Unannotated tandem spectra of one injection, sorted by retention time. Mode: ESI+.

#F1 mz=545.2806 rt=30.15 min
M/Z = 239.0904,401.2490,405.4912,406.4638,427.3936,432.4339,433.2989,458.4028,459.9535,463.1657,471.3369,487.5637,496.4958,498.5960,509.5341,526.5958,527.4726,528.3557
Intensity = 0.192,0.283,0.303,0.253,0.244,0.587,0.185,0.191,0.271,0.254,0.218,0.193,0.187,0.307,0.394,0.175,1.000,0.370

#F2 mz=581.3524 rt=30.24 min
M/Z = 167.9283,222.9460,268.3047,376.2715,490.8504,496.1464,519.3462,520.4166,521.4071,522.7609,525.2620,526.4470,537.3759,545.7521,562.6275,563.3723,564.6854,572.2061
Intensity = 0.285,0.265,0.270,0.335,0.317,0.559,0.834,1.000,0.707,0.279,0.530,0.290,0.269,0.503,0.690,0.964,0.523,0.690

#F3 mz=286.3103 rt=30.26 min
M/Z = 268.2998,286.3099
Intensity = 0.029,1.000

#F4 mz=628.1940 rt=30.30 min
M/Z = 206.9962,222.9918,286.3448,341.2879,342.3630,355.0853,371.2065,429.2037,439.6607,445.2148,567.7255,568.3733,569.4653,593.1561,607.8743,610.5789,611.5399,619.9373
Intensity = 0.104,0.296,0.251,0.542,0.173,0.396,1.000,0.186,0.107,0.397,0.119,0.152,0.424,0.303,0.108,0.219,0.202,0.176

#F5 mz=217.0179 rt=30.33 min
M/Z = 97.0925,145.0754,147.1001,149.0911,155.0784,157.1454,157.9115,173.1890,174.1262,175.1150,181.0909,199.1263
Intensity = 0.046,0.148,0.122,0.084,0.630,1.000,0.206,0.589,0.073,0.306,0.173,0.442

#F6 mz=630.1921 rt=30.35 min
M/Z = 211.1896,225.0748,371.1811,372.2129,373.1563,420.2593,525.5263,543.5638,545.1665,546.2242,571.6989,584.3912,585.6857,594.6233,595.2847,611.7313,612.5494,613.5046
Intensity = 0.134,0.140,0.222,0.244,0.383,0.181,0.137,0.118,0.291,0.154,0.220,0.117,0.200,0.174,0.115,0.428,1.000,0.390

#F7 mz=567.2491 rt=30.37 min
M/Z = 211.1136,281.1597,297.2268,311.3076,312.2856,322.0415,421.3525,469.4905,478.1068,507.3541,509.1748,521.5891,522.9547,532.5695,535.4209,548.7520,549.5623,550.4268
Intensity = 0.112,0.014,0.016,0.129,0.126,0.164,0.023,0.032,0.017,0.038,0.023,0.014,0.013,0.017,0.013,0.078,0.571,1.000

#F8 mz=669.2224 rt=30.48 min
M/Z = 282.2540,327.1964,384.4478,410.3593,470.1724,543.6658,544.5410,545.5946,562.9161,567.0297,571.6487,591.5696,595.6475,609.4913,629.1722,651.7028,652.3423,660.5770
Intensity = 0.219,0.209,0.824,0.221,0.365,0.222,0.375,0.402,0.180,0.207,1.000,0.232,0.182,0.271,0.307,0.621,0.421,0.182

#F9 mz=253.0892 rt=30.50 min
M/Z = 95.0678,111.0625,113.0913,123.0734,125.0978,135.0466,153.0852,168.9629,179.2154,193.0097,195.1318,197.1383,207.1598,211.0301,217.1783,225.1335,235.2036,236.1976
Intensity = 0.061,0.085,0.061,0.218,0.063,0.060,0.084,0.121,0.084,0.459,0.438,0.048,0.256,0.539,0.107,0.053,1.000,0.169

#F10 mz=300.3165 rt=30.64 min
M/Z = 127.1085,136.9580,141.0235,149.1832,156.0250,187.1058,199.1367,200.0259,236.0662,240.1747,245.8653,254.2798,255.1986,263.8752,265.2665,270.3011,282.2188,283.2557
Intensity = 0.157,0.110,0.059,0.074,0.065,0.071,0.074,0.130,0.074,0.302,0.144,0.406,0.130,0.346,0.076,0.144,1.000,0.878

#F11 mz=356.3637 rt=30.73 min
M/Z = 96.9771,105.0584,128.9536,148.8570,221.9131,267.0000,268.0000,268.9948,277.1975,285.0103,285.7032,286.0097,287.0063,295.2990,338.3417,349.1026
Intensity = 0.101,0.099,0.266,0.085,0.103,0.413,0.605,0.289,0.098,0.497,0.108,1.000,0.552,0.761,0.969,0.109

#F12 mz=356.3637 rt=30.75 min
M/Z = 104.0306,167.1649,190.1972,196.1749,209.2370,265.2409,268.1603,269.1091,270.2675,271.2586,283.1414,285.0564,300.1798,312.3713,313.3311,328.2922,338.4075,339.3651
Intensity = 0.035,0.036,0.037,0.042,0.032,0.033,0.047,0.068,0.087,0.075,0.037,0.068,0.044,0.038,0.038,0.063,1.000,0.312

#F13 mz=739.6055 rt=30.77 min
M/Z = 339.1682,364.3079,405.3105,483.3149,513.8389,537.4036,547.6133,599.5223,603.7740,643.3917,646.1846,654.3147,655.0623,680.5347,681.6687,696.4739,721.6973,722.5934
Intensity = 0.372,0.348,0.575,0.434,0.460,0.491,0.356,0.504,0.494,0.359,0.315,1.000,0.872,0.710,0.551,0.542,0.791,0.332

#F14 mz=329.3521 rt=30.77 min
M/Z = 98.9839,111.9540,116.9277,121.1009,123.9442,128.9538,137.0584,144.8159,150.9893,167.8577,168.0848,174.9928,195.0363,209.0955,226.8849,255.1187,263.8260,299.3134
Intensity = 1.000,0.078,0.087,0.093,0.091,0.094,0.113,0.080,0.076,0.104,0.076,0.196,0.153,0.174,0.127,0.253,0.085,0.263

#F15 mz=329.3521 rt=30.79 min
M/Z = 123.0438,125.0920,137.0639,175.0295,203.1770,203.8522,219.1898,251.0816,252.9540,254.0538,255.1967,270.2198,273.1209,293.2375,299.3368,311.3592,312.3184,313.3519
Intensity = 0.074,0.067,0.085,0.159,0.084,0.082,0.059,0.398,1.000,0.102,0.217,0.092,0.088,0.113,0.110,0.439,0.274,0.146

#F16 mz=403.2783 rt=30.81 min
M/Z = 104.9920,137.0186,160.1336,329.2426,403.2800
Intensity = 0.012,0.237,0.011,1.000,0.159

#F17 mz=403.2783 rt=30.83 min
M/Z = 105.0152,136.9028,329.2512,330.3257,343.1583,347.2000,367.2719,385.3859,386.3290
Intensity = 0.016,0.181,1.000,0.033,0.023,0.019,0.019,0.111,0.020

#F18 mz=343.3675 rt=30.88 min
M/Z = 95.0912,97.0531,109.0605,175.1534,189.0732,201.1463,215.2075,235.1527,259.2365,269.1909,283.1546,286.3137,287.2117,293.3287,311.2094,312.2385,315.3493,325.2937
Intensity = 0.061,0.128,0.130,0.111,0.068,0.074,0.121,0.065,0.117,0.234,0.206,0.086,0.303,0.336,1.000,0.202,0.136,0.384

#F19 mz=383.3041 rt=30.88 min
M/Z = 213.1688,355.3762,365.3180,365.3658,383.3018
Intensity = 0.007,0.102,0.012,0.009,1.000

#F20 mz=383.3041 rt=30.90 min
M/Z = 123.0683,179.1760,228.1759,247.3060,251.1022,257.2594,261.2713,267.2740,301.2850,309.0542,323.3228,325.3347,327.1708,337.3949,347.8858,355.3843,365.3102,366.4064
Intensity = 0.052,0.080,0.054,0.080,0.048,0.056,0.064,0.054,0.130,0.048,0.248,0.133,0.105,0.117,0.087,0.527,1.000,0.196

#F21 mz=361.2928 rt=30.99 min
M/Z = 95.0854,101.0746,109.1014,119.0842,128.9531,132.0475,143.1649,144.9475,185.1290,305.1670
Intensity = 0.698,0.554,0.954,0.754,1.000,0.603,0.740,0.669,0.656,0.718

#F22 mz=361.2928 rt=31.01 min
M/Z = 107.1392,135.0052,148.1092,161.1914,173.9795,177.1336,209.2183,214.2281,216.2594,219.1613,230.2467,266.3060,270.2604,284.2748,294.2860,312.1142,343.3251,344.3592
Intensity = 0.155,0.146,0.192,0.129,0.167,0.156,0.121,0.189,0.322,0.217,0.127,0.208,0.327,0.124,0.222,0.252,1.000,0.774

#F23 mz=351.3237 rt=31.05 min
M/Z = 109.0254,113.1316,151.0604,179.0829,215.0891,234.2440,239.1940,249.2552,267.1377,291.2012,293.2242,293.8351,295.2780,305.3769,307.1711,309.3034,333.3899,334.3491
Intensity = 0.078,0.075,0.194,0.073,0.063,0.059,0.060,0.076,0.099,0.109,0.152,0.080,0.079,0.089,0.075,0.174,1.000,0.064

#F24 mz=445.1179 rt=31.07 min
M/Z = 137.0268,149.0322,231.0877,243.2964,307.2163,311.3036,341.1143,360.1126,371.3550,384.9751,387.3828,389.2708,401.4936,409.4898,427.3962,428.3391,429.1102,436.8115
Intensity = 0.032,0.062,0.025,0.026,0.113,0.024,0.027,0.024,0.022,0.039,0.040,0.039,0.031,0.035,0.230,0.056,1.000,0.044

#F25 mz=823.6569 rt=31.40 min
M/Z = 343.7865,423.3726,437.3067,515.5617,518.3951,519.3613,522.5974,541.3249,625.6586,682.6929,702.7117,725.8446,738.9030,763.6717,764.7460,787.7023,805.6199,806.6804
Intensity = 0.061,1.000,0.033,0.042,0.055,0.029,0.023,0.037,0.023,0.027,0.029,0.092,0.064,0.029,0.052,0.123,0.166,0.045

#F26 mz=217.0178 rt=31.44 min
M/Z = 102.9648,111.0437,114.0909,149.8998,155.0701,157.0967,173.0807,175.1117,190.2433,199.0965,217.0178
Intensity = 0.005,0.037,0.010,0.005,0.171,0.011,0.113,0.007,0.006,0.021,1.000

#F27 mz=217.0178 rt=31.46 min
M/Z = 129.0582,143.0087,146.9167,155.0822,157.0218,173.0109,175.0184,176.0311,189.0284,199.0943
Intensity = 0.260,0.058,0.056,0.958,0.863,1.000,0.087,0.028,0.130,0.778

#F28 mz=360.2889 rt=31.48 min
M/Z = 108.9886,121.1433,135.1123,169.1628,175.2277,205.2487,233.2818,247.2097,249.2267,269.2739,275.0776,293.2898,298.2138,300.8959,315.3723,318.3250,325.3448,343.3933
Intensity = 0.158,0.149,0.168,0.119,0.107,0.149,0.184,0.287,0.148,0.190,0.278,0.347,0.115,0.141,0.134,0.145,0.166,1.000

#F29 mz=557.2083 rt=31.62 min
M/Z = 183.0794,339.9528,472.2226,483.4622,496.4617,538.4885,539.6001,540.2089,548.9069
Intensity = 0.205,0.191,0.066,0.011,0.014,0.061,0.263,1.000,0.026

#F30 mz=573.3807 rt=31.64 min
M/Z = 249.1095,336.2179,428.4263,430.0277,433.4031,444.4225,463.7943,488.2273,489.2788,491.0465,492.8354,513.3871,515.4242,529.4907,537.3436,554.5379,555.5564,564.6445
Intensity = 0.176,0.137,0.170,0.157,0.195,0.155,0.168,0.315,0.135,0.161,0.191,1.000,0.168,0.175,0.177,0.225,0.896,0.143

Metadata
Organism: Homo sapiens
Acquired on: LTQ Orbitrap Velos
This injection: time: 0 hours; material: Calu-3 2B4 cells; treatment: mock infection; method: lipidomics, positive mode
Data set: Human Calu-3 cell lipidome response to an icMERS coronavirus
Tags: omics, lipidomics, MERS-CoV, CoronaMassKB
